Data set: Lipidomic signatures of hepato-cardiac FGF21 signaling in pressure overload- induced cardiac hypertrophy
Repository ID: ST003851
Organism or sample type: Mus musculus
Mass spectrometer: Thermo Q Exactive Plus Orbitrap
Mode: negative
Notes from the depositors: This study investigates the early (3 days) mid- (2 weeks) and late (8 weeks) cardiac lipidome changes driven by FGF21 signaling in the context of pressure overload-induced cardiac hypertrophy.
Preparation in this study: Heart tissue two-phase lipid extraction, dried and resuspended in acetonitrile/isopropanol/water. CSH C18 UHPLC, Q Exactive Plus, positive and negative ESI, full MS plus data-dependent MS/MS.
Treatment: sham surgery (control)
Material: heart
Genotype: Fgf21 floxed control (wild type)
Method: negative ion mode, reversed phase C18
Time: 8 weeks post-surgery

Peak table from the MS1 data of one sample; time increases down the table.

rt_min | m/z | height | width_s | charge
16.69 | 165.0658 | 6.0e4 | 33 | -
16.70 | 597.0559 | 5.8e4 | 16 | -
16.71 | 230.9881 | 7.6e4 | 5 | -
16.72 | 595.0230 | 5.7e4 | 20 | -
16.74 | 581.0448 | 6.7e4 | 18 | -
16.74 | 245.0042 | 6.6e4 | 11 | -
16.75 | 493.0500 | 5.8e4 | 41 | -
16.76 | 203.9402 | 3.1e5 | 106 | -
16.76 | 158.8919 | 2.8e5 | 38 | -
16.76 | 525.0563 | 6.2e4 | 33 | -
16.76 | 509.0444 | 6.1e4 | 31 | -
16.76 | 607.0598 | 6.0e4 | 86 | -
16.78 | 164.8880 | 8.8e4 | 73 | -
16.78 | 338.8581 | 7.5e4 | 95 | -
16.78 | 399.0270 | 6.2e4 | 30 | -
16.78 | 693.0385 | 6.1e4 | 28 | -
16.78 | 599.0350 | 5.9e4 | 96 | -
16.79 | 230.9873 | 6.2e4 | 16 | -
16.79 | 445.0120 | 6.1e4 | 14 | -
16.79 | 597.0560 | 6.1e4 | 11 | -
16.80 | 192.8895 | 2.0e5 | 115 | -
16.80 | 258.9009 | 1.0e5 | 16 | -
16.80 | 437.0233 | 8.9e4 | 58 | -
16.80 | 235.9306 | 7.6e4 | 70 | -
16.80 | 164.9957 | 6.3e4 | 30 | -
16.85 | 746.6151 | 1.1e5 | 2 | -
16.86 | 175.8877 | 8.2e4 | 166 | -
16.88 | 200.9392 | 2.7e5 | 111 | -
16.91 | 347.0139 | 5.9e4 | 41 | -
16.91 | 298.9963 | 5.8e4 | 75 | -
16.92 | 230.9313 | 1.0e5 | 97 | -
16.92 | 289.0118 | 8.7e4 | 24 | -
16.92 | 597.0191 | 6.8e4 | 168 | -
16.92 | 198.8636 | 6.3e4 | 40 | -
16.94 | 172.8887 | 7.3e4 | 96 | -
16.94 | 421.0125 | 6.1e4 | 9 | -
16.95 | 389.0061 | 6.2e4 | 74 | -
16.97 | 230.9883 | 7.1e4 | 13 | -
16.97 | 174.8276 | 6.1e4 | 9 | -
16.97 | 162.8873 | 6.1e4 | 52 | -
16.99 | 449.0069 | 5.8e4 | 70 | -
17.00 | 218.8774 | 1.2e5 | 19 | -
17.00 | 746.6159 | 1.1e5 | 14 | -
17.00 | 358.9957 | 6.3e4 | 40 | -
17.00 | 429.0373 | 5.9e4 | 9 | -
17.01 | 391.0024 | 6.9e4 | 75 | -
17.02 | 405.0172 | 1.0e5 | 94 | -
17.02 | 295.0015 | 6.4e4 | 21 | -
17.03 | 212.9974 | 7.8e4 | 16 | -
17.03 | 513.0192 | 6.3e4 | 37 | -
17.03 | 573.0573 | 6.0e4 | 33 | -
17.03 | 539.0350 | 5.8e4 | 52 | -
17.06 | 255.0262 | 6.4e4 | 15 | -
17.07 | 365.0048 | 6.0e4 | 7 | -
17.09 | 230.9880 | 6.0e4 | 12 | -
17.11 | 152.8854 | 8.4e4 | 116 | -
17.11 | 161.8883 | 6.6e4 | 65 | -
17.11 | 164.9957 | 6.4e4 | 52 | -
17.11 | 331.0227 | 6.2e4 | 20 | -
17.11 | 159.9776 | 5.8e4 | 80 | -
17.11 | 707.0543 | 5.7e4 | 20 | -
17.13 | 435.0277 | 5.8e4 | 96 | -
17.14 | 429.0371 | 6.9e4 | 66 | -
17.16 | 245.0042 | 7.6e4 | 104 | -
17.16 | 224.9982 | 7.1e4 | 89 | -
17.16 | 385.0313 | 6.9e4 | 103 | -
17.16 | 659.0361 | 5.7e4 | 15 | -
17.17 | 180.9908 | 6.0e4 | 15 | -
17.18 | 332.8560 | 6.8e4 | 61 | -
17.22 | 232.9296 | 6.8e4 | 57 | -
17.22 | 276.9916 | 5.8e4 | 28 | -
17.23 | 647.0530 | 6.3e4 | 16 | -
17.25 | 218.8772 | 7.9e4 | 4 | -
17.25 | 289.0118 | 7.2e4 | 20 | -
17.25 | 261.7753 | 5.9e4 | 104 | -
17.28 | 251.0112 | 6.7e4 | 10 | -
17.28 | 335.0140 | 6.3e4 | 20 | -
17.28 | 451.0028 | 6.1e4 | 50 | -
17.29 | 230.9882 | 8.4e4 | 9 | -
17.29 | 221.0241 | 6.6e4 | 78 | -
17.30 | 673.0521 | 5.8e4 | 18 | -
17.32 | 205.0086 | 6.1e4 | 54 | -
17.33 | 597.0558 | 6.4e4 | 39 | -
17.34 | 218.8773 | 8.5e4 | 8 | -
17.37 | 395.0353 | 6.8e4 | 19 | -
17.38 | 483.0459 | 5.8e4 | 6 | -
17.39 | 746.6153 | 1.3e5 | 12 | -
17.39 | 385.0116 | 7.1e4 | 124 | -
17.39 | 303.0076 | 6.7e4 | 23 | -
17.39 | 317.0071 | 5.8e4 | 35 | -
17.41 | 222.8294 | 6.2e4 | 29 | -
17.42 | 218.8773 | 9.7e4 | 9 | -
17.42 | 230.9878 | 6.0e4 | 6 | -
17.43 | 395.0154 | 5.8e4 | 33 | -
17.45 | 575.0531 | 5.9e4 | 48 | -
17.46 | 387.0268 | 9.6e4 | 200 | -
17.48 | 230.9882 | 6.8e4 | 7 | -
17.49 | 158.8919 | 2.7e5 | 11 | -
17.50 | 533.0425 | 8.0e4 | 99 | -
17.53 | 363.0095 | 6.3e4 | 32 | -
17.53 | 503.0159 | 6.1e4 | 36 | -
17.54 | 623.0542 | 6.6e4 | 82 | -
17.59 | 371.0152 | 9.6e4 | 176 | -
17.62 | 230.9879 | 6.2e4 | 5 | -
17.62 | 629.0253 | 6.1e4 | 114 | -
17.63 | 208.8485 | 1.9e5 | 93 | -
17.63 | 291.0075 | 1.2e5 | 114 | -
17.63 | 413.0059 | 6.3e4 | 51 | -
17.65 | 335.0141 | 6.5e4 | 17 | -
17.67 | 230.9879 | 5.9e4 | 4 | -
17.69 | 427.0213 | 6.6e4 | 10 | -
17.69 | 271.0212 | 6.3e4 | 85 | -
17.70 | 369.0361 | 7.1e4 | 170 | -
17.70 | 601.0509 | 6.1e4 | 7 | -
17.70 | 162.8379 | 6.0e4 | 17 | -
17.71 | 746.6140 | 1.3e5 | 8 | -
17.71 | 212.9974 | 7.7e4 | 49 | -
17.72 | 254.0058 | 6.4e4 | 53 | -
17.72 | 615.0464 | 6.2e4 | 62 | -
17.73 | 673.0516 | 6.4e4 | 48 | -
17.73 | 180.9908 | 6.1e4 | 28 | -
17.73 | 399.0269 | 5.9e4 | 11 | -
17.74 | 597.0557 | 5.9e4 | 7 | -
17.76 | 443.0159 | 6.4e4 | 14 | -
17.78 | 843.5935 | 9.1e4 | 123 | -
17.80 | 150.8883 | 2.0e5 | 134 | -
17.80 | 599.0348 | 6.8e4 | 22 | -
17.81 | 746.6146 | 1.2e5 | 5 | -
17.81 | 218.8773 | 9.5e4 | 27 | -
17.81 | 232.9296 | 5.8e4 | 28 | -
17.82 | 595.0228 | 6.0e4 | 65 | -
17.84 | 230.9881 | 7.7e4 | 5 | -
17.84 | 334.9978 | 7.0e4 | 10 | -
17.84 | 517.0311 | 6.3e4 | 119 | -
17.84 | 571.0416 | 5.7e4 | 17 | -
17.86 | 158.8919 | 2.3e5 | 8 | -
17.86 | 226.9944 | 9.5e4 | 248 | -
17.90 | 164.9957 | 5.8e4 | 56 | -
17.91 | 199.8500 | 8.8e4 | 3 | -
17.91 | 206.9720 | 8.0e4 | 195 | -
17.91 | 230.9879 | 7.6e4 | 4 | -
17.91 | 839.6198 | 6.8e4 | 114 | -
17.91 | 603.0476 | 5.8e4 | 13 | -
17.91 | 655.0417 | 5.8e4 | 5 | -
17.92 | 190.9928 | 6.1e4 | 6 | -
17.94 | 158.8918 | 2.3e5 | 4 | -
17.95 | 199.8497 | 8.7e4 | 5 | -
17.95 | 264.9909 | 8.3e4 | 226 | -
17.96 | 627.0291 | 7.0e4 | 37 | -
17.98 | 212.9972 | 6.9e4 | 6 | -
18.03 | 199.8500 | 1.0e5 | 8 | -
18.03 | 219.0045 | 7.2e4 | 125 | -
18.03 | 336.9934 | 6.3e4 | 38 | -
18.04 | 158.8919 | 1.8e5 | 8 | -
18.04 | 218.8772 | 6.6e4 | 4 | -
18.05 | 451.0026 | 6.3e4 | 24 | -
18.09 | 239.0144 | 6.3e4 | 64 | -
18.13 | 657.0570 | 6.1e4 | 37 | -
18.15 | 507.0282 | 6.7e4 | 51 | -
18.15 | 844.5964 | 6.3e4 | 102 | -
18.16 | 223.1083 | 5.8e4 | 14 | -
18.17 | 208.8484 | 1.8e5 | 29 | -
18.17 | 218.8772 | 8.0e4 | 7 | -
18.17 | 230.9881 | 6.6e4 | 6 | -
18.17 | 525.0194 | 6.2e4 | 10 | -
18.17 | 559.0217 | 6.1e4 | 13 | -
18.19 | 175.0866 | 5.9e4 | 34 | -
18.20 | 483.0455 | 6.2e4 | 77 | -
18.22 | 199.8502 | 8.0e4 | 18 | -
18.22 | 218.8773 | 7.4e4 | 30 | -
18.23 | 519.0269 | 8.1e4 | 246 | -
18.23 | 223.0194 | 6.1e4 | 54 | -
18.23 | 176.8584 | 3.0e5 | 96 | -
18.23 | 565.0490 | 7.4e4 | 149 | -
18.23 | 183.0084 | 7.0e4 | 9 | -
18.23 | 269.0024 | 6.2e4 | 45 | -
18.26 | 395.0354 | 6.2e4 | 33 | -
18.28 | 204.1234 | 6.1e4 | 12 | -
18.30 | 176.8583 | 2.7e5 | 5 | -
18.30 | 239.8681 | 6.8e4 | 40 | -
18.31 | 233.0040 | 9.9e4 | 268 | -
18.31 | 397.0310 | 8.3e4 | 34 | -
18.31 | 175.8877 | 6.0e4 | 51 | -
18.33 | 410.1624 | 2.7e5 | 75 | -
18.33 | 382.1313 | 1.1e5 | 60 | -
18.33 | 353.0246 | 9.4e4 | 110 | -
18.33 | 212.9973 | 8.5e4 | 24 | -
18.33 | 453.0184 | 7.3e4 | 177 | -
18.33 | 455.0143 | 7.2e4 | 117 | -
18.33 | 607.0597 | 7.2e4 | 31 | -
18.33 | 391.0022 | 6.6e4 | 67 | -
18.33 | 433.0487 | 6.5e4 | 36 | -
18.33 | 399.0268 | 6.4e4 | 37 | -
18.33 | 615.0464 | 6.4e4 | 67 | -
18.33 | 427.0414 | 6.2e4 | 49 | -
18.33 | 597.0188 | 6.2e4 | 28 | -
18.33 | 571.0413 | 6.1e4 | 41 | -
18.33 | 639.0661 | 6.1e4 | 12 | -
18.33 | 657.0569 | 6.1e4 | 34 | -
18.33 | 331.0226 | 5.9e4 | 32 | -
